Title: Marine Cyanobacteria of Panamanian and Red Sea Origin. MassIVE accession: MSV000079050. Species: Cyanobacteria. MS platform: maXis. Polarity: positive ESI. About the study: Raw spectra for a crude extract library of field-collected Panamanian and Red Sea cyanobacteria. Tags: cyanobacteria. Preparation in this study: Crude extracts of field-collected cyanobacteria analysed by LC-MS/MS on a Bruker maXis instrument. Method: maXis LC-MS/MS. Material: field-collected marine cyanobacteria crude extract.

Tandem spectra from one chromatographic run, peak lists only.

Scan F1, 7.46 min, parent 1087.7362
156.1021 <19> / 168.1018 <17> /
281.1842 <14> / 283.2004 <13> /
296.1964 <14> / 409.2802 <31> /
451.3135 <13> / 547.8274 <11> /
548.3243 <15> / 554.8335 <20> /
555.3375 <30> / 555.8363 <15> /
563.3804 <24> / 564.3865 <12> /
662.4449 <28> / 676.4624 <31> /
677.4528 <16> / 1070.7208 <100> /
1071.7191 <68> / 1072.7407 <38> /
1084.7334 <30> / 1085.7150 <19>

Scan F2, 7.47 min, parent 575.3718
131.0948 <4> / 139.9308 <4> /
143.0868 <4> / 150.0034 <5> /
177.1102 <4> / 187.1123 <4> /
247.2082 <4> / 301.1413 <14> /
357.2105 <5> / 363.2392 <5> /
365.1961 <5> / 366.2135 <3> /
375.1986 <6> / 395.1747 <4> /
395.2495 <4> / 399.2445 <5> /
399.7281 <4> / 448.2580 <4> /
571.8640 <4> / 572.3530 <4> /
573.3973 <12> / 575.3737 <100>

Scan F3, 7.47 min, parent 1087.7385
156.1008 <21> / 168.1057 <17> /
225.1608 <16> / 283.1935 <20> /
284.2048 <13> / 296.1891 <11> /
324.2158 <13> / 409.2788 <30> /
410.2908 <15> / 437.3072 <17> /
554.8442 <15> / 555.3441 <14> /
563.3768 <21> / 662.4573 <15> /
663.4399 <14> / 676.4641 <28> /
677.4553 <13> / 1070.7181 <100> /
1071.7223 <72> / 1072.7288 <28> /
1084.7396 <20> / 1085.7499 <21>

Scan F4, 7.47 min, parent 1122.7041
115.0945 <8> / 399.2466 <7> /
547.8386 <6> / 554.8391 <9> /
635.2977 <7> / 652.9146 <6> /
673.3787 <5> / 782.9822 <8> /
793.3563 <7> / 811.4045 <6> /
1092.7020 <17> / 1093.7341 <6> /
1094.7800 <5> / 1117.7214 <5> /
1118.7341 <6> / 1120.7407 <10> /
1122.7104 <100>

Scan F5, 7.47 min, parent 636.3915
139.1039 <17> / 147.0801 <20> /
149.0938 <16> / 184.0733 <56> /
247.2133 <32> / 291.2222 <20> /
301.1341 <23> / 321.1719 <17> /
341.2069 <20> / 343.2079 <22> /
343.7408 <18> / 359.1295 <20> /
361.2298 <40> / 362.2403 <27> /
363.2451 <20> / 391.2438 <21> /
425.3419 <45> / 444.3491 <29> /
533.7954 <17> / 537.4224 <17> /
603.8452 <17> / 634.4510 <100>

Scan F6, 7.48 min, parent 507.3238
124.9982 <5> / 139.0733 <5> /
167.0989 <9> / 169.1248 <7> /
178.1056 <11> / 183.0363 <7> /
184.0683 <7> / 188.9792 <7> /
227.1987 <14> / 308.2626 <6> /
313.2701 <9> / 324.1784 <8> /
330.1680 <7> / 331.2799 <8> /
357.1984 <6> / 365.3231 <7> /
407.7879 <7> / 421.2224 <9> /
447.2700 <6> / 461.3783 <6> /
477.2859 <8> / 507.3305 <100>

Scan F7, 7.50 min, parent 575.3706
173.0123 <5> / 184.0711 <9> /
186.1112 <7> / 223.0493 <5> /
235.1194 <6> / 239.1731 <9> /
281.2027 <7> / 297.1749 <6> /
301.1440 <9> / 305.1336 <6> /
307.2596 <5> / 323.2390 <5> /
373.2092 <8> / 398.7295 <5> /
408.7041 <5> / 423.2635 <7> /
428.7451 <6> / 447.2633 <8> /
555.3621 <6> / 573.3523 <7> /
573.4001 <10> / 575.3748 <100>

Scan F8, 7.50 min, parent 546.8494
121.0619 <26> / 134.0949 <22> /
142.0923 <25> / 155.9610 <24> /
211.1426 <22> / 227.1741 <27> /
239.1731 <22> / 247.2090 <30> /
283.2038 <27> / 389.3079 <22> /
393.2370 <28> / 395.2646 <22> /
398.7259 <100> / 399.2291 <80> /
421.2553 <32> / 445.2660 <34> /
451.4243 <23> / 483.2896 <24> /
483.8039 <24> / 529.3708 <41> /
530.3838 <28> / 535.8651 <23>

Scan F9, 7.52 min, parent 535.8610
114.0896 <17> / 135.0791 <14> /
142.0843 <21> / 168.1012 <25> /
169.1057 <10> / 183.1460 <11> /
184.1545 <14> / 185.1272 <14> /
186.1111 <12> / 211.1440 <10> /
227.1750 <27> / 242.1372 <9> /
283.1976 <21> / 325.1619 <10> /
396.2627 <18> / 398.7317 <16> /
399.2372 <10> / 409.2832 <12> /
479.3192 <18> / 479.8247 <15> /
486.3332 <9> / 535.8651 <100>

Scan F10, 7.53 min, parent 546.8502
111.0763 <17> / 111.1155 <13> /
114.0896 <13> / 133.0857 <15> /
144.8647 <13> / 159.0837 <15> /
168.1039 <22> / 247.2048 <45> /
248.2073 <18> / 343.1907 <13> /
389.3117 <19> / 390.7281 <14> /
398.7315 <29> / 399.2216 <37> /
399.7336 <13> / 483.8158 <14> /
490.3103 <36> / 529.3687 <20> /
530.3680 <16> / 536.3716 <25> /
536.8925 <15> / 546.8529 <100>

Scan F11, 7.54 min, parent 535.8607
114.0911 <12> / 142.0864 <13> /
156.0997 <10> / 168.1017 <28> /
169.1323 <12> / 183.1481 <15> /
185.1294 <14> / 211.1453 <15> /
213.1582 <14> / 227.1730 <14> /
282.1819 <11> / 283.1959 <19> /
324.2220 <14> / 338.2513 <10> /
395.2632 <11> / 398.7322 <16> /
399.2357 <9> / 450.2977 <11> /
479.3215 <36> / 479.8218 <17> /
508.3481 <15> / 535.8654 <100>

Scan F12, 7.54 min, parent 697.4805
196.1353 <2> / 199.1466 <1> /
222.1595 <1> / 227.2015 <1> /
255.2291 <2> / 259.1962 <1> /
335.1278 <2> / 363.2650 <1> /
365.2705 <1> / 398.7360 <1> /
399.2391 <2> / 408.7169 <1> /
421.2735 <1> / 489.7502 <1> /
542.8868 <1> / 665.4631 <3> /
667.4760 <2> / 668.5192 <2> /
686.6586 <1> / 694.4118 <3> /
695.4627 <5> / 697.4865 <100>

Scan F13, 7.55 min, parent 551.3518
98.0960 <3> / 100.1108 <3> /
158.1371 <3> / 167.1150 <3> /
168.1028 <3> / 227.1740 <3> /
287.1349 <5> / 303.1466 <3> /
348.2287 <3> / 364.2289 <4> /
364.7327 <3> / 371.7417 <3> /
397.2294 <3> / 398.7230 <5> /
398.7784 <3> / 399.2266 <9> /
421.2383 <3> / 422.2525 <4> /
425.2096 <3> / 541.8750 <3> /
549.3097 <4> / 551.3535 <100>

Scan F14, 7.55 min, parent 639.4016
131.0814 <5> / 137.0954 <8> /
145.1046 <6> / 163.1126 <10> /
179.0760 <5> / 184.0754 <7> /
221.1505 <5> / 247.1635 <9> /
305.2080 <5> / 314.2793 <5> /
332.2026 <5> / 361.2318 <6> /
398.7293 <12> / 399.2268 <6> /
399.7382 <6> / 419.2927 <7> /
483.3533 <10> / 504.3441 <5> /
577.1980 <5> / 578.2114 <7> /
637.4290 <7> / 639.4069 <100>

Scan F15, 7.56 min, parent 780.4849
298.2384 <1> / 299.2411 <1> /
313.1503 <1> / 370.1737 <2> /
398.7295 <2> / 399.2319 <1> /
405.3087 <1> / 483.2566 <1> /
493.2428 <1> / 780.4915 <100>

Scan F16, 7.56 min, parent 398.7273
100.1127 <4> / 121.0985 <3> /
139.1160 <4> / 181.0993 <3> /
243.1486 <3> / 260.1675 <3> /
271.1505 <3> / 278.1567 <3> /
279.1626 <3> / 284.1325 <4> /
285.1808 <4> / 287.1812 <3> /
301.1377 <6> / 318.1787 <4> /
318.6775 <5> / 356.2278 <3> /
368.7214 <4> / 381.3184 <3> /
382.7164 <6> / 383.2208 <9> /
390.2345 <3> / 398.7314 <100>

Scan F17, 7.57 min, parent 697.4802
137.0960 <1> / 147.0747 <2> /
177.0857 <2> / 184.0738 <1> /
227.1990 <2> / 228.2080 <2> /
255.2295 <2> / 348.1844 <2> /
361.2352 <3> / 363.2532 <2> /
372.1985 <2> / 382.7029 <2> /
398.7268 <4> / 453.3247 <3> /
533.2180 <2> / 534.1967 <2> /
555.8697 <2> / 667.4805 <4> /
668.4775 <1> / 694.3915 <2> /
695.4700 <2> / 697.4877 <100>

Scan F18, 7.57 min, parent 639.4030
137.0958 <6> / 141.0627 <4> /
143.1015 <6> / 145.0965 <5> /
184.0735 <8> / 202.1414 <4> /
209.1284 <6> / 234.1073 <4> /
257.1991 <5> / 266.1768 <6> /
305.2128 <5> / 361.2382 <11> /
363.2516 <6> / 398.7298 <19> /
399.2316 <6> / 426.3489 <5> /
444.3668 <5> / 451.3245 <7> /
569.2379 <5> / 624.2465 <4> /
637.4090 <8> / 639.4083 <100>

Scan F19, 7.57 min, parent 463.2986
119.0868 <6> / 134.0952 <9> /
147.1191 <5> / 156.0713 <7> /
160.1343 <5> / 161.1313 <7> /
169.0968 <7> / 175.0790 <5> /
199.0883 <7> / 228.2020 <7> /
232.1244 <5> / 350.1467 <5> /
377.1917 <6> / 383.3267 <8> /
392.1990 <5> / 404.1794 <5> /
425.3418 <9> / 426.3498 <6> /
434.9755 <5> / 443.3524 <17> /
444.3566 <7> / 463.3025 <100>

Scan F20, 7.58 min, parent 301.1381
105.0751 <6> / 112.0259 <7> /
119.0877 <5> / 129.0724 <5> /
131.0834 <6> / 143.0846 <5> /
155.0851 <5> / 157.0991 <6> /
159.1183 <9> / 161.1316 <9> /
171.1211 <5> / 175.1140 <8> /
183.1143 <8> / 201.1259 <4> /
239.1181 <7> / 247.1688 <4> /
257.1906 <8> / 258.2027 <6> /
281.1515 <6> / 285.2235 <5> /
301.1399 <100>

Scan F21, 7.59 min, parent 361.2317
120.0850 <4> / 127.0372 <4> /
135.1158 <4> / 135.8303 <5> /
145.1001 <4> / 155.0861 <4> /
163.1443 <4> / 171.1209 <5> /
172.1266 <4> / 193.0737 <6> /
216.0792 <4> / 237.1263 <7> /
241.2016 <4> / 259.1771 <4> /
271.2134 <7> / 289.0864 <5> /
295.1628 <4> / 305.1375 <4> /
344.2309 <5> / 359.1720 <4> /
359.2320 <5> / 361.2361 <100>

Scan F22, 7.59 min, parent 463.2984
105.0733 <8> / 121.0993 <6> /
159.1158 <13> / 186.1319 <6> /
211.1431 <9> / 213.1601 <9> /
215.0855 <7> / 215.1489 <8> /
219.0958 <9> / 227.2072 <8> /
366.3107 <7> / 377.1914 <7> /
383.3287 <11> / 385.2293 <6> /
425.3421 <18> / 426.3409 <11> /
427.3528 <6> / 443.3505 <28> /
443.3939 <7> / 444.3611 <7> /
461.3693 <6> / 463.3024 <100>

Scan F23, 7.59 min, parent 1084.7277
156.1013 <32> / 168.1035 <19> /
225.1592 <14> / 227.1749 <14> /
281.1864 <28> / 282.1883 <11> /
296.1965 <13> / 312.2278 <14> /
396.2860 <11> / 409.2806 <35> /
451.3286 <12> / 554.8329 <13> /
563.3809 <38> / 676.4633 <19> /
677.4657 <12> / 789.5491 <25> /
1070.7251 <53> / 1071.7190 <42> /
1072.7146 <14> / 1080.7046 <21> /
1082.6968 <11> / 1084.7396 <100>

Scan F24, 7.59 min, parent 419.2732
147.0777 <5> / 155.0882 <7> /
227.1984 <12> / 265.1633 <8> /
311.2724 <7> / 331.1433 <6> /
333.1632 <5> / 339.2209 <15> /
357.2074 <5> / 359.2330 <8> /
398.2345 <7> / 399.3122 <5> /
403.3056 <7> / 416.2257 <7> /
416.2855 <5> / 417.2164 <11> /
417.2569 <8> / 419.2764 <100>

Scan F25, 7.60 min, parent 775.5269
121.1005 <5> / 134.0968 <8> /
139.1109 <23> / 171.1378 <44> /
172.1423 <8> / 291.1696 <8> /
298.2372 <100> / 299.2411 <14> /
313.1617 <7> / 370.1742 <9> /
398.7257 <8> / 399.2271 <9> /
462.3310 <6> / 483.2572 <11> /
490.3304 <10> / 493.2449 <10> /
629.4272 <62> / 630.4303 <23> /
631.4282 <9> / 758.5035 <9> /
771.4873 <19> / 772.4979 <11>

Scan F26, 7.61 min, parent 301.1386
91.9376 <5> / 105.0697 <8> /
107.0873 <8> / 109.1008 <6> /
133.1006 <7> / 137.1359 <5> /
145.0994 <5> / 157.0998 <5> /
157.9744 <5> / 159.1123 <9> /
161.1308 <7> / 167.0990 <5> /
215.1824 <6> / 229.1519 <5> /
243.1822 <5> / 257.1794 <6> /
269.2430 <5> / 271.2079 <5> /
279.1555 <5> / 285.2197 <6> /
299.2460 <6> / 301.1404 <100>

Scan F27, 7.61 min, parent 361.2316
117.0666 <7> / 131.0818 <8> /
143.0892 <7> / 156.1033 <8> /
159.1145 <9> / 160.1164 <8> /
169.0982 <7> / 188.1565 <7> /
207.1361 <7> / 213.1624 <10> /
218.1479 <9> / 219.1520 <7> /
262.1536 <7> / 273.1504 <9> /
274.7996 <8> / 286.2244 <6> /
301.1466 <12> / 318.2381 <10> /
319.1635 <8> / 359.2177 <11> /
359.2543 <17> / 361.2346 <100>

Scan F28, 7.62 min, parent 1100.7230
128.1065 <15> / 156.0999 <24> /
157.1075 <7> / 168.0993 <12> /
227.1748 <10> / 283.2053 <7> /
324.2260 <7> / 338.2481 <13> /
395.2630 <12> / 451.3236 <18> /
555.3362 <8> / 563.3766 <26> /
676.4642 <16> / 677.4637 <10> /
678.4673 <8> / 789.5512 <7> /
790.5498 <7> / 1084.7338 <19> /
1085.7291 <19> / 1095.7120 <8> /
1096.7186 <13> / 1100.7325 <100>

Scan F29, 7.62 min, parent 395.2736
105.0663 <4> / 109.1013 <4> /
139.0782 <6> / 146.0377 <6> /
168.0542 <5> / 181.0827 <4> /
207.1068 <5> / 251.1520 <5> /
271.1465 <11> / 272.1563 <6> /
313.6756 <4> / 315.7334 <5> /
348.1801 <5> / 353.2165 <4> /
361.2786 <6> / 378.2678 <5> /
387.7008 <4> / 393.1902 <4> /
393.2368 <7> / 395.2770 <100>

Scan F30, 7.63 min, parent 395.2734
93.0688 <5> / 149.0598 <9> /
153.8521 <6> / 157.0942 <3> /
173.0948 <5> / 189.0866 <5> /
191.0724 <4> / 197.1419 <6> /
209.0880 <5> / 209.1434 <4> /
211.1487 <4> / 220.1056 <6> /
230.0861 <5> / 251.1339 <5> /
271.1542 <6> / 291.2207 <4> /
337.3001 <5> / 393.2291 <7> /
393.7302 <5> / 395.2745 <100>

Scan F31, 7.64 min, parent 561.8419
137.0994 <10> / 168.1044 <17> /
195.1364 <7> / 233.8177 <8> /
268.1606 <7> / 285.1342 <7> /
305.2378 <7> / 315.1732 <7> /
332.1732 <7> / 364.1534 <7> /
379.3214 <7> / 385.7168 <7> /
393.2537 <8> / 399.7316 <7> /
406.7576 <12> / 421.7575 <8> /
450.2883 <7> / 483.7951 <8> /
555.8777 <8> / 558.8311 <7> /
559.3459 <8> / 561.8436 <100>

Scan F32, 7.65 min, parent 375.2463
105.0675 <6> / 107.0841 <11> /
108.0598 <7> / 109.0992 <6> /
133.1018 <8> / 149.0180 <5> /
163.1150 <6> / 199.1039 <5> /
233.1143 <5> / 263.2297 <8> /
281.2448 <9> / 289.1178 <7> /
311.7068 <7> / 337.2672 <11> /
339.2307 <5> / 341.2234 <8> /
355.2867 <25> / 356.2766 <5> /
358.3116 <13> / 373.2743 <5> /
373.3058 <13> / 375.2485 <100>

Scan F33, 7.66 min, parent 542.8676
114.0929 <13> / 142.0856 <21> /
156.1008 <12> / 168.1002 <16> /
185.1276 <20> / 186.1171 <12> /
211.1438 <18> / 227.1751 <29> /
281.1866 <13> / 283.2023 <15> /
296.1930 <11> / 301.1382 <15> /
312.2347 <11> / 338.2434 <14> /
339.2438 <16> / 429.7869 <13> /
486.3335 <25> / 486.8288 <15> /
529.3748 <40> / 540.2036 <13> /
540.3509 <12> / 542.8712 <100>

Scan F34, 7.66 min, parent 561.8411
104.1046 <9> / 137.0964 <8> /
140.1083 <9> / 154.0496 <7> /
168.1019 <8> / 273.1723 <7> /
281.0995 <9> / 322.1801 <7> /
324.6946 <7> / 340.2178 <7> /
345.6835 <7> / 379.3192 <12> /
396.7315 <7> / 398.7385 <7> /
403.1909 <7> / 409.2154 <7> /
412.2827 <8> / 435.2902 <7> /
435.8008 <7> / 536.2367 <7> /
548.8575 <10> / 561.8459 <100>

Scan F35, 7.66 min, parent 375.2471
105.0681 <17> / 107.0842 <6> /
151.1128 <5> / 152.1106 <6> /
159.1164 <8> / 179.1425 <10> /
205.1314 <5> / 245.2429 <6> /
263.2350 <6> / 265.1375 <5> /
277.1427 <5> / 281.2450 <5> /
289.2540 <6> / 299.2584 <5> /
307.1581 <5> / 337.2769 <5> /
355.2864 <16> / 358.3129 <11> /
372.7055 <5> / 373.2288 <5> /
373.2922 <9> / 375.2501 <100>

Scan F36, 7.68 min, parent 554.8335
140.1065 <5> / 168.1012 <24> /
277.1457 <5> / 301.1393 <5> /
336.6995 <5> / 364.2238 <11> /
367.3205 <8> / 368.3206 <4> /
378.2213 <5> / 378.7845 <4> /
381.2453 <4> / 400.2444 <11> /
411.1935 <5> / 431.2419 <6> /
476.2824 <7> / 498.3040 <9> /
507.2242 <5> / 517.8306 <4> /
551.3559 <75> / 552.3565 <92> /
553.2432 <27> / 554.8383 <100>

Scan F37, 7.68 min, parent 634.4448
51.9114 <19> / 121.0634 <23> /
133.0866 <20> / 156.0930 <18> /
161.1295 <23> / 184.0730 <19> /
187.1249 <20> / 194.1129 <18> /
217.1212 <18> / 247.2025 <40> /
283.1140 <18> / 302.2090 <20> /
312.1956 <26> / 359.2141 <26> /
425.3452 <44> / 443.3669 <34> /
444.3509 <32> / 507.2272 <18> /
551.3162 <19> / 617.4242 <35> /
618.4340 <35> / 634.4541 <100>

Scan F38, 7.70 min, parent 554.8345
140.1065 <9> / 158.1189 <5> /
168.1025 <22> / 169.1071 <5> /
199.0921 <5> / 367.3206 <8> /
377.7399 <5> / 378.7245 <4> /
399.7419 <6> / 400.2386 <5> /
410.2863 <5> / 453.2265 <4> /
476.2877 <8> / 477.2928 <5> /
525.2419 <6> / 526.2443 <4> /
551.2617 <5> / 551.3531 <56> /
552.2628 <8> / 552.3592 <64> /
553.2463 <45> / 554.8368 <100>

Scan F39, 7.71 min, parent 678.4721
133.0836 <15> / 147.1002 <9> /
147.9814 <11> / 149.0911 <8> /
184.0749 <15> / 247.2060 <29> /
265.1632 <12> / 275.1197 <13> /
289.2168 <12> / 291.2301 <28> /
307.2463 <11> / 363.2548 <11> /
385.2251 <12> / 392.3229 <11> /
419.2090 <14> / 433.3463 <11> /
661.4557 <27> / 662.4551 <10> /
675.4150 <23> / 676.4185 <19> /
676.4999 <12> / 678.4785 <100>

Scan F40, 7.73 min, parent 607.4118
101.0609 <8> / 123.0628 <8> /
123.1180 <9> / 151.0625 <9> /
152.0664 <9> / 160.1439 <9> /
168.1238 <8> / 297.1352 <6> /
331.2243 <10> / 389.2090 <8> /
392.1770 <8> / 427.3169 <6> /
537.2460 <5> / 604.2396 <7> /
605.2593 <5> / 605.3889 <7> /
607.4147 <100>

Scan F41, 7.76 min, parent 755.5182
196.1352 <8> / 217.1283 <4> /
227.1273 <4> / 284.0515 <4> /
298.2367 <5> / 309.2221 <6> /
354.1619 <6> / 369.2364 <4> /
390.6975 <4> / 399.1833 <4> /
429.2598 <4> / 497.7753 <4> /
543.2565 <4> / 554.8341 <4> /
555.3425 <6> / 561.8378 <6> /
562.3427 <12> / 563.3689 <4> /
597.8348 <4> / 709.7143 <4> /
752.4243 <5> / 755.5268 <100>

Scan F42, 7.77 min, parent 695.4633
143.1084 <6> / 184.0750 <6> /
222.1908 <6> / 231.1040 <6> /
313.2699 <7> / 323.2595 <4> /
332.2313 <6> / 359.2274 <5> /
369.2396 <6> / 385.2424 <7> /
401.2261 <4> / 429.2597 <6> /
554.8235 <5> / 556.8210 <6> /
562.3510 <5> / 665.4470 <5> /
667.4584 <7> / 677.3534 <6> /
692.4470 <4> / 693.4792 <10> /
693.8807 <5> / 695.4693 <100>

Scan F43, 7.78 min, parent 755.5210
134.0467 <3> / 134.1005 <2> /
169.1249 <3> / 247.1716 <3> /
253.2248 <3> / 298.2376 <4> /
347.1914 <2> / 352.2596 <3> /
369.2480 <4> / 370.2393 <3> /
429.2603 <4> / 456.3144 <3> /
465.2798 <3> / 547.3492 <3> /
554.8328 <8> / 561.8448 <6> /
633.0549 <3> / 723.5009 <3> /
725.5024 <3> / 726.5236 <3> /
753.5159 <5> / 755.5267 <100>

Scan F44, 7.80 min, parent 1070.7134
128.1063 <11> / 142.0854 <8> /
156.1018 <47> / 168.1009 <16> /
225.1584 <12> / 281.1855 <21> /
283.2007 <17> / 296.1978 <10> /
312.2263 <13> / 338.2429 <9> /
395.2676 <12> / 409.2812 <27> /
412.2819 <7> / 437.3105 <8> /
549.3636 <9> / 563.3785 <26> /
564.3793 <21> / 662.4434 <13> /
676.4644 <16> / 677.4625 <12> /
775.5316 <9> / 1070.7231 <100>

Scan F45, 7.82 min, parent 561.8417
140.1068 <4> / 168.1022 <9> /
169.1068 <2> / 171.1477 <2> /
281.1884 <3> / 307.6861 <2> /
337.2092 <2> / 371.2312 <5> /
371.7346 <3> / 385.7314 <2> /
406.7462 <5> / 407.2476 <3> /
412.2805 <2> / 421.7609 <3> /
429.7578 <3> / 483.2928 <3> /
483.7984 <4> / 485.8062 <2> /
519.8260 <2> / 521.3265 <2> /
548.3558 <4> / 561.8472 <100>

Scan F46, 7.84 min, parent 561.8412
140.1048 <4> / 168.1012 <16> /
169.1042 <3> / 281.1854 <2> /
337.2019 <2> / 345.7184 <3> /
371.2289 <3> / 371.7343 <2> /
385.2294 <4> / 385.7318 <3> /
392.1792 <3> / 406.7548 <2> /
407.2528 <2> / 407.7437 <3> /
410.1992 <3> / 483.2885 <4> /
504.8107 <3> / 505.3066 <3> /
506.3032 <2> / 547.8503 <3> /
548.3491 <3> / 561.8461 <100>

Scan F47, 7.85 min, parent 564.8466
140.1084 <6> / 150.0867 <3> /
168.0998 <23> / 186.1127 <3> /
253.1905 <3> / 281.1795 <6> /
366.2258 <4> / 371.2306 <4> /
406.7536 <5> / 407.2521 <4> /
412.2814 <7> / 429.2511 <3> /
464.2716 <3> / 483.2982 <5> /
483.7946 <3> / 547.8511 <7> /
561.4027 <5> / 561.8464 <100> /
562.3471 <86> / 562.8481 <55> /
563.3459 <12> / 564.8513 <13>

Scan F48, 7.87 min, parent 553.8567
134.0914 <4> / 140.1054 <4> /
142.0880 <4> / 145.1045 <4> /
156.1005 <6> / 168.1007 <9> /
177.1598 <5> / 211.1474 <5> /
253.1877 <6> / 367.3243 <13> /
368.3166 <4> / 399.2691 <6> /
414.7416 <5> / 476.7808 <4> /
490.3072 <5> / 497.8237 <7> /
532.8230 <5> / 542.8619 <5> /
543.3717 <6> / 551.2578 <4> /
551.3552 <100> / 553.8622 <62>

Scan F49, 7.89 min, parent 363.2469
133.0701 <7> / 135.1140 <5> /
155.0861 <6> / 169.1004 <10> /
179.0446 <5> / 210.0932 <7> /
287.2407 <5> / 323.1941 <5> /
331.1461 <5> / 361.2323 <20> /
363.2489 <100>

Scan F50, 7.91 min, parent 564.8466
140.1080 <3> / 168.1007 <10> /
169.1030 <3> / 185.1308 <2> /
253.1913 <3> / 254.1981 <2> /
371.2288 <2> / 371.7342 <2> /
394.7382 <2> / 406.7479 <5> /
407.2683 <3> / 412.2784 <3> /
455.2998 <3> / 483.2962 <2> /
520.8192 <2> / 547.8413 <2> /
548.3478 <3> / 561.3893 <5> /
561.8475 <100> / 562.3477 <73> /
562.8486 <48> / 564.8507 <8>

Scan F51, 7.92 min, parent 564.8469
100.1077 <2> / 140.1041 <3> /
168.1013 <4> / 169.1057 <3> /
259.1613 <2> / 329.1939 <2> /
337.2056 <4> / 371.2357 <3> /
386.2276 <4> / 394.2379 <3> /
406.7570 <5> / 410.1899 <2> /
436.2694 <2> / 483.2891 <3> /
483.7852 <3> / 506.3030 <2> /
547.8428 <4> / 561.3990 <3> /
561.8474 <100> / 562.3471 <71> /
562.8492 <43> / 564.8491 <12>

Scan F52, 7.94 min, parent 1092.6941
168.1027 <15> / 291.1732 <13> /
410.2847 <15> / 437.3356 <13> /
470.3709 <12> / 548.8431 <24> /
549.3378 <14> / 549.8304 <16> /
553.8532 <35> / 554.3572 <34> /
554.8621 <28> / 555.3447 <13> /
561.8474 <39> / 562.3506 <47> /
562.8616 <14> / 570.8257 <13> /
962.6285 <13> / 1087.7465 <46> /
1088.7478 <26> / 1089.7727 <14> /
1090.7378 <20> / 1092.7051 <100>

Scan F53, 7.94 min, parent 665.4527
137.0989 <9> / 148.0614 <6> /
171.0652 <9> / 184.0741 <11> /
325.2638 <4> / 359.2139 <5> /
383.2397 <4> / 423.2915 <5> /
424.2250 <5> / 424.2905 <5> /
425.2963 <4> / 429.2678 <9> /
430.2884 <5> / 514.2526 <6> /
525.3982 <6> / 582.8608 <6> /
663.3622 <5> / 663.4321 <6> /
665.4612 <100>

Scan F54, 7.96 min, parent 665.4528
124.1200 <4> / 169.0936 <3> /
184.0702 <5> / 209.1171 <4> /
215.1348 <3> / 217.1238 <3> /
241.1668 <3> / 279.1914 <3> /
286.0870 <5> / 302.7074 <4> /
313.2687 <5> / 338.2587 <5> /
360.2331 <4> / 398.2827 <5> /
400.2697 <5> / 441.2723 <3> /
481.3018 <4> / 625.3383 <4> /
662.3094 <4> / 663.3837 <4> /
663.4500 <6> / 665.4603 <100>

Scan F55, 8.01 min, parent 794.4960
168.1086 <7> / 185.1199 <7> /
203.1152 <7> / 221.1432 <7> /
309.2141 <8> / 385.2328 <7> /
386.2469 <6> / 387.2465 <10> /
388.2607 <8> / 389.2601 <9> /
391.2532 <7> / 425.2209 <7> /
429.2607 <10> / 430.2679 <11> /
497.2764 <6> / 508.2618 <12> /
553.8525 <6> / 561.8484 <17> /
562.3517 <9> / 570.8427 <8> /
571.3492 <7> / 794.5041 <100>

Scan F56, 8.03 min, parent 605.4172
102.8705 <8> / 109.1024 <9> /
138.0948 <7> / 165.1408 <8> /
167.1071 <6> / 184.0740 <11> /
215.1447 <8> / 223.1199 <8> /
223.1437 <8> / 241.1523 <6> /
273.1967 <8> / 302.1191 <8> /
363.2596 <6> / 397.2748 <6> /
438.3004 <7> / 450.7999 <8> /
509.2830 <5> / 526.4193 <8> /
558.4841 <8> / 585.3744 <8> /
587.4068 <16> / 605.4240 <100>

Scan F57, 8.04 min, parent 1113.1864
407.2609 <4> / 451.3256 <2> /
522.3634 <3> / 561.8452 <2> /
568.8326 <3> / 569.3254 <3> /
569.8356 <16> / 570.3293 <6> /
570.8331 <18> / 571.3324 <13> /
571.8325 <10> / 572.3366 <6> /
572.8344 <5> / 573.3295 <2> /
574.3308 <2> / 690.4836 <2> /
1082.7238 <3> / 1107.7246 <19> /
1108.7269 <100> / 1109.7278 <62> /
1110.7334 <19> / 1113.1895 <3>

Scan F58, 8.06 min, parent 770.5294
157.1284 <7> / 168.1034 <6> /
226.1652 <6> / 298.2404 <16> /
305.1862 <7> / 309.2209 <15> /
310.2227 <19> / 327.2335 <8> /
363.2512 <51> / 364.2579 <11> /
369.2396 <18> / 397.2985 <6> /
429.2617 <36> / 430.2622 <28> /
561.8415 <9> / 569.3335 <6> /
569.8323 <6> / 571.3336 <7> /
571.8228 <7> / 742.5253 <7> /
768.5042 <8> / 770.5333 <100>

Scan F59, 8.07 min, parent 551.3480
168.1019 <75> / 184.0748 <100> /
211.1419 <30> / 227.1758 <39> /
235.1347 <41> / 273.0668 <30> /
281.1788 <37> / 282.2001 <32> /
283.2011 <34> / 318.2062 <35> /
338.2344 <57> / 348.7300 <30> /
357.2042 <31> / 367.3188 <61> /
385.2372 <38> / 497.3328 <45> /
543.3788 <66> / 543.8646 <56> /
547.3400 <37> / 548.8423 <63> /
549.3356 <52> / 549.8451 <47>

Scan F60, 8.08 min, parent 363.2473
48.0510 <8> / 107.0859 <6> /
119.0889 <7> / 157.1084 <7> /
167.0852 <6> / 193.1213 <6> /
195.1210 <6> / 295.2141 <8> /
301.2491 <5> / 361.2309 <16> /
363.2494 <100>
